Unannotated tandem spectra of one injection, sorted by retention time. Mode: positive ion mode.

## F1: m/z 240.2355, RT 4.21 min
240.2327 | 100
223.2021 | 14
222.9967 | 12
221.1892 | 11
202.9766 | 13
181.1576 | 12
181.0858 | 23
176.9604 | 16
175.9367 | 13
167.1458 | 16
163.0784 | 16
153.0597 | 15
139.1069 | 15
97.1002 | 36

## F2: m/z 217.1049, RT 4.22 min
217.1039 | 100
172.0508 | 16
95.0856 | 16

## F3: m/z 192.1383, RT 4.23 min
192.1401 | 100
167.9740 | 14
123.1142 | 9
105.9590 | 18

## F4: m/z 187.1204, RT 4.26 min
187.1225 | 100
181.9452 | 8
163.1081 | 14
127.0928 | 8

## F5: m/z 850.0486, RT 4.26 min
850.0399 | 34
809.9897 | 4
808.9969 | 17
808.0029 | 100
675.9807 | 10
563.9549 | 9
543.9622 | 6
451.9554 | 4
411.9341 | 4
207.0597 | 7
191.0724 | 4
182.9709 | 4
159.1122 | 4
151.0643 | 4

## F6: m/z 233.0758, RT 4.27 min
233.0781 | 36
217.1426 | 100
199.1328 | 10
115.9645 | 5
97.0664 | 28

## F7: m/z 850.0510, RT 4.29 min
850.0461 | 34
809.0049 | 19
808.0032 | 100
675.9816 | 11
592.9866 | 4
563.9804 | 7
429.1356 | 4
414.2877 | 4
411.9451 | 4
340.9388 | 7
246.9221 | 5
229.1169 | 5
193.1255 | 5
175.9904 | 4

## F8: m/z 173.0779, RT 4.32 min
173.4717 | 27
173.0762 | 100
173.0501 | 4
172.0970 | 16

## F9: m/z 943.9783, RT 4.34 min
809.8384 | 92
735.2382 | 62
711.0668 | 62
582.2725 | 80
506.1959 | 63
493.2964 | 78
473.0839 | 77
449.1963 | 80
431.1354 | 63
405.2309 | 69
266.1327 | 100
200.1086 | 62
155.0840 | 71
126.0623 | 78

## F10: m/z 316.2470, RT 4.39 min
316.2509 | 100
311.1518 | 11
257.1878 | 11
223.1291 | 13
149.0576 | 8
106.0826 | 15
93.0671 | 10
85.0323 | 17

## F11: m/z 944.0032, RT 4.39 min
944.0129 | 100
925.4665 | 18
901.4259 | 18
450.1296 | 16
415.1869 | 18
415.0974 | 18
329.2253 | 18
317.1097 | 21
261.0681 | 18
257.1219 | 19
238.1634 | 19
217.1606 | 17
210.0860 | 18
204.0905 | 22

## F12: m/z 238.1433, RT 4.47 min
238.1404 | 100
219.2078 | 8
181.1564 | 8
178.1253 | 43
139.1477 | 11
137.0954 | 6
130.0836 | 13
123.1201 | 11
95.0870 | 22

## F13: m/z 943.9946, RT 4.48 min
943.9913 | 100
808.0146 | 9
696.2536 | 9
619.3419 | 16
556.1620 | 12
475.2400 | 9
409.1759 | 11
369.2219 | 8
353.1810 | 10
328.1245 | 12
257.1163 | 9
231.1366 | 9
209.0849 | 10
116.0677 | 15

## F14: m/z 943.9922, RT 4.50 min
943.9865 | 100
925.5007 | 11
805.7675 | 12
692.1149 | 14
555.9869 | 14
476.0868 | 13
475.1184 | 12
419.2566 | 11
367.1490 | 11
337.1058 | 15
299.1695 | 11
252.1273 | 13
233.0459 | 14
145.1047 | 18

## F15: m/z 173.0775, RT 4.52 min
173.0788 | 100
159.1022 | 9
122.0146 | 8

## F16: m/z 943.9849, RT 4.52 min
943.9988 | 100
781.8951 | 15
508.1366 | 13
495.2998 | 10
488.8995 | 11
445.2630 | 9
407.1294 | 13
360.1502 | 9
357.2206 | 13
321.0097 | 18
303.1652 | 14
293.1742 | 12
243.1867 | 10
187.0959 | 11

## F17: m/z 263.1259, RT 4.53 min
263.1280 | 100
261.1272 | 4
247.1312 | 11

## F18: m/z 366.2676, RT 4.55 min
366.2648 | 100
364.2274 | 18
349.2620 | 12
348.2515 | 38
345.1909 | 11
299.1390 | 9
219.1532 | 9
195.1107 | 21
174.1022 | 12
167.0695 | 9
161.1409 | 14
158.0815 | 9
156.0735 | 12
151.1073 | 10

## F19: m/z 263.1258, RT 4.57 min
246.2171 | 20
246.0802 | 100
209.1426 | 61
195.0230 | 62
183.1678 | 49
179.1853 | 66
109.1033 | 81

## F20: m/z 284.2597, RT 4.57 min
279.0564 | 14
267.2493 | 37
266.2471 | 100
265.2555 | 15
264.2467 | 15
243.2323 | 14
239.1451 | 10
238.2338 | 12
237.1492 | 12
233.0676 | 14
200.2384 | 10
152.1501 | 12
139.1143 | 15
111.1184 | 11

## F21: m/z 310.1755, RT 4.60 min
304.1884 | 51
303.1924 | 54
292.2047 | 100
278.1223 | 81
275.1880 | 67
269.1348 | 99
256.1516 | 81
245.2159 | 68
215.9604 | 61
197.1305 | 64
193.1617 | 93
171.0965 | 74
163.1550 | 90
162.1326 | 49

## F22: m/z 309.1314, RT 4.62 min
309.1306 | 100
307.2265 | 3
293.2039 | 3
292.1703 | 5
291.2099 | 4
273.1617 | 4
269.2466 | 4
251.1316 | 3
241.0146 | 6
225.1054 | 4
174.9386 | 3
167.1010 | 5
165.1255 | 5
125.0970 | 7

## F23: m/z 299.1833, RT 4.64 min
299.1849 | 100
297.2463 | 5
297.1866 | 9
296.1906 | 7
279.1556 | 8
269.0776 | 7
257.2471 | 29
254.2424 | 12
239.2372 | 13
233.1082 | 10
223.0645 | 8
189.1608 | 9
123.1191 | 17
96.0408 | 8

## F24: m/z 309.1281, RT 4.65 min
309.1313 | 100
307.1967 | 27
304.1854 | 17
303.1817 | 21
293.0959 | 19
290.2332 | 17
272.1988 | 15
267.0591 | 35
266.1776 | 24
250.2113 | 23
249.1855 | 21
243.0429 | 17
229.2065 | 24
177.0645 | 23

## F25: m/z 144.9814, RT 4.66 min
144.9833 | 100
123.9623 | 3
121.9677 | 60
98.0632 | 6

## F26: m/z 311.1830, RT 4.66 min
311.1841 | 100
294.2048 | 11
275.2005 | 30
271.2635 | 16
267.2025 | 13
265.1530 | 18
249.1489 | 21
211.1598 | 20
210.0098 | 11
194.1216 | 21
187.1478 | 18
174.9843 | 17
167.1437 | 17
109.0976 | 9

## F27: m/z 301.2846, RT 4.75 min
301.2877 | 87
285.1979 | 14
284.2701 | 8
254.1574 | 8
241.2349 | 13
240.2324 | 100
236.2392 | 20
231.2132 | 9
151.1411 | 9
125.0985 | 18

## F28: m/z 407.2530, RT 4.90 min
389.2340 | 100
387.2013 | 50
365.1299 | 34
353.2730 | 36
349.0197 | 57
323.1171 | 32
303.1843 | 57
249.1423 | 36
208.9996 | 40
206.1971 | 49
205.1878 | 46
167.0674 | 32
159.1231 | 32
121.0424 | 69

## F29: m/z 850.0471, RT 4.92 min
809.0068 | 24
808.0054 | 100
675.9911 | 11
583.9684 | 6
583.9221 | 5
480.9852 | 6
451.9337 | 5
390.0507 | 6
367.1635 | 5
305.1384 | 5
291.1552 | 6
245.9274 | 6
227.9297 | 9
94.8613 | 6

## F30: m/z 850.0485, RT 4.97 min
850.0392 | 22
809.0063 | 21
807.9968 | 100
675.9790 | 15
584.9782 | 9
583.9733 | 7
563.9666 | 11
319.9310 | 8
299.9281 | 5
291.1574 | 6
267.0045 | 6
246.9231 | 7
229.9229 | 9
145.0843 | 7

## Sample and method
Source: Homo sapiens
Instrument: maXis
Preparation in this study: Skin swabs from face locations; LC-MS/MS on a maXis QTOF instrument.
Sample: material: facial skin swab; treatment: Colgate facial cleanser; time: day 14, 88 hours after use
Data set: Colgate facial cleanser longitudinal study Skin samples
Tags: Facial cleanser, skin, temporal
